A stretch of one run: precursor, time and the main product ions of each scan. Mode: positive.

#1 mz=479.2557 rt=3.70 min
{"peakList": [[70.066, 27], [115.087, 39], [181.098, 73], [182.098, 13], [183.148, 16], [184.155, 8], [198.124, 30], [199.109, 7], [209.092, 89], [210.093, 7], [211.143, 15], [217.119, 100], [218.122, 15], [226.119, 100], [227.118, 6], [252.170, 7], [278.148, 8], [296.159, 12], [306.144, 18], [314.171, 90], [315.175, 17], [323.172, 31], [391.233, 6], [406.210, 25], [408.259, 11], [434.205, 29], [436.258, 19], [437.261, 7]]}

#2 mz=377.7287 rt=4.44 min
{"peakList": [[70.066, 14], [98.060, 4], [126.053, 4], [135.101, 3], [169.133, 86], [170.136, 9], [171.147, 7], [184.138, 7], [195.113, 7], [197.128, 100], [198.130, 10], [263.139, 22], [264.144, 3], [294.180, 10], [296.198, 78], [297.204, 7], [360.199, 6], [365.250, 4], [367.270, 7]]}

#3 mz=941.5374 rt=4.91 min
{"peakList": [[136.076, 31], [169.132, 10], [181.097, 26], [183.149, 8], [197.129, 12], [211.144, 16], [231.170, 16], [258.106, 9], [264.135, 8], [275.102, 13], [292.129, 75], [293.131, 16], [310.213, 9], [324.228, 10], [421.171, 67], [441.308, 32], [442.310, 9], [617.291, 14], [730.377, 20], [730.950, 18], [731.378, 12], [731.450, 18], [795.474, 10], [825.955, 17], [826.454, 12], [882.497, 12], [883.002, 12], [941.536, 100]]}

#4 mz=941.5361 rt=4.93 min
{"peakList": [[136.075, 45], [169.134, 15], [181.096, 28], [183.148, 13], [197.128, 15], [211.144, 21], [231.169, 20], [258.109, 13], [264.131, 10], [275.103, 15], [292.129, 100], [293.132, 16], [310.220, 9], [324.224, 12], [421.172, 79], [422.179, 21], [441.307, 33], [617.295, 15], [730.378, 20], [730.954, 18], [731.445, 19], [795.472, 9], [825.954, 11], [826.451, 11], [826.956, 12], [882.493, 13], [882.997, 10], [941.532, 75]]}

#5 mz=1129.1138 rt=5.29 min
{"peakList": [[120.081, 28], [211.145, 24], [233.167, 31], [258.108, 31], [261.158, 100], [292.131, 33], [323.172, 29], [374.244, 83], [375.245, 25], [377.218, 21], [395.229, 27], [405.213, 25], [410.207, 29], [421.171, 40], [441.309, 73], [491.260, 22], [509.309, 22], [526.264, 21], [534.258, 25], [537.311, 34], [640.365, 62], [641.373, 29], [665.371, 36], [673.334, 21], [766.413, 25], [794.407, 97], [795.414, 54], [1094.678, 21]]}

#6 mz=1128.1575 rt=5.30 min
{"peakList": [[233.164, 26], [261.158, 77], [292.129, 16], [323.171, 15], [374.245, 63], [375.247, 20], [392.194, 12], [405.212, 19], [421.175, 20], [441.307, 43], [442.310, 12], [491.261, 13], [509.314, 16], [526.266, 17], [534.253, 11], [537.310, 16], [640.366, 38], [641.375, 15], [665.368, 25], [766.414, 13], [794.410, 66], [795.417, 28], [898.552, 12], [1012.569, 17], [1069.110, 13], [1094.674, 11], [1103.620, 11], [1128.156, 100]]}

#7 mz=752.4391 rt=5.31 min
{"peakList": [[70.067, 20], [86.097, 36], [101.070, 9], [118.084, 9], [120.079, 31], [136.078, 16], [169.132, 15], [181.095, 9], [183.148, 29], [211.147, 12], [231.170, 64], [232.176, 7], [233.166, 54], [234.171, 8], [258.105, 9], [261.161, 100], [262.160, 24], [292.129, 29], [374.246, 39], [405.215, 18], [421.172, 11], [441.309, 13], [461.269, 8], [510.802, 10], [654.374, 9], [665.368, 9], [666.375, 8], [711.388, 14]]}

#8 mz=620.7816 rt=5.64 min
{"peakList": [[287.947, 4], [289.941, 6], [290.925, 3], [291.940, 3], [311.948, 2], [329.957, 2], [331.954, 9], [333.950, 3], [351.964, 7], [352.947, 3], [353.954, 4], [373.966, 3], [391.974, 3], [393.971, 18], [395.969, 4], [411.980, 3], [413.977, 11], [414.975, 2], [415.972, 10], [455.987, 17], [457.984, 5], [475.995, 20], [477.990, 30], [478.988, 4], [540.005, 100], [541.011, 10], [558.017, 30], [559.021, 3]]}

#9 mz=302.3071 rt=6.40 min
{"peakList": [[70.067, 4], [102.091, 4], [106.087, 7], [284.298, 17], [302.305, 100]]}

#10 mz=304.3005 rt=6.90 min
{"peakList": [[91.055, 71], [92.059, 4], [212.238, 100], [213.240, 14], [220.964, 3], [304.302, 79]]}

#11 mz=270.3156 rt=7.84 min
{"peakList": [[85.102, 10], [270.315, 100]]}

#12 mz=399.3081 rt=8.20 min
{"peakList": [[175.018, 11], [231.079, 7], [311.297, 4], [399.308, 100]]}

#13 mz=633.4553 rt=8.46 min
{"peakList": [[133.084, 2], [633.454, 100]]}

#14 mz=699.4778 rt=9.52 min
{"peakList": [[699.477, 100], [699.977, 93]]}

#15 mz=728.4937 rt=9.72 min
{"peakList": [[563.386, 4], [621.418, 6], [728.495, 100]]}

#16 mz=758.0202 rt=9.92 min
{"peakList": [[186.119, 3], [447.296, 4], [563.378, 3], [621.415, 3], [755.447, 6], [756.514, 7], [758.020, 100]]}

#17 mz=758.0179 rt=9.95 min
{"peakList": [[117.090, 3], [175.136, 3], [184.072, 3], [215.147, 3], [389.253, 5], [447.284, 3], [505.335, 3], [755.469, 3], [756.451, 4], [756.513, 10], [758.019, 100]]}

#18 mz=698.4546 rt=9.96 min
{"peakList": [[475.301, 5], [675.945, 5], [698.450, 100]]}

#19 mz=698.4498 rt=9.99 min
{"peakList": [[698.451, 100]]}

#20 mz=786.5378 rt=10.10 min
{"peakList": [[175.132, 4], [184.073, 9], [447.293, 3], [505.335, 4], [621.425, 3], [786.538, 100]]}

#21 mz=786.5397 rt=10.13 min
{"peakList": [[117.091, 2], [184.076, 3], [186.123, 2], [284.814, 2], [389.249, 3], [447.288, 2], [563.371, 2], [679.469, 2], [786.539, 100]]}

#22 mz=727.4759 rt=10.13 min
{"peakList": [[87.047, 4], [184.886, 3], [341.192, 4], [704.461, 4], [704.970, 5], [727.472, 100]]}

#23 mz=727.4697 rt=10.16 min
{"peakList": [[87.047, 4], [704.469, 5], [704.978, 6], [705.483, 6], [727.472, 100]]}

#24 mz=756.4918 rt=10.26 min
{"peakList": [[87.046, 6], [157.122, 4], [733.474, 5], [756.493, 100]]}

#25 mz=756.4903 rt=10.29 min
{"peakList": [[87.043, 3], [733.478, 3], [733.995, 5], [756.491, 100]]}

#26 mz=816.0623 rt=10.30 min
{"peakList": [[186.124, 2], [337.110, 2], [389.249, 2], [447.294, 3], [505.333, 3], [563.379, 2], [621.425, 3], [679.459, 2], [737.503, 2], [814.548, 3], [816.060, 100]]}

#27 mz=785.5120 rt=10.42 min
{"peakList": [[87.046, 5], [184.075, 9], [284.818, 4], [475.288, 5], [533.334, 5], [785.514, 100]]}

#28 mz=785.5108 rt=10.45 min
{"peakList": [[87.044, 3], [184.075, 5], [190.903, 5], [417.252, 3], [475.295, 4], [591.366, 5], [649.406, 3], [650.417, 3], [707.458, 4], [762.513, 5], [763.522, 3], [785.514, 100]]}

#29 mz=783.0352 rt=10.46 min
{"peakList": [[87.044, 77], [475.290, 69], [533.329, 78], [649.415, 72], [763.019, 100], [763.514, 82]]}

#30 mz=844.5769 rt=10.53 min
{"peakList": [[115.078, 2], [117.093, 4], [186.121, 2], [215.146, 2], [331.213, 2], [331.727, 2], [447.293, 4], [505.343, 2], [563.375, 2], [564.385, 1], [621.427, 5], [679.466, 3], [737.502, 4], [795.544, 1], [842.111, 2], [844.582, 100]]}

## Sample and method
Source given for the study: food metagenome
Acquired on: maXis
Sample: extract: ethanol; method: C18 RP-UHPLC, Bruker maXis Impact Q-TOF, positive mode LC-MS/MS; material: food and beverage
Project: Global Foodomics dataset 3500
Keywords: food
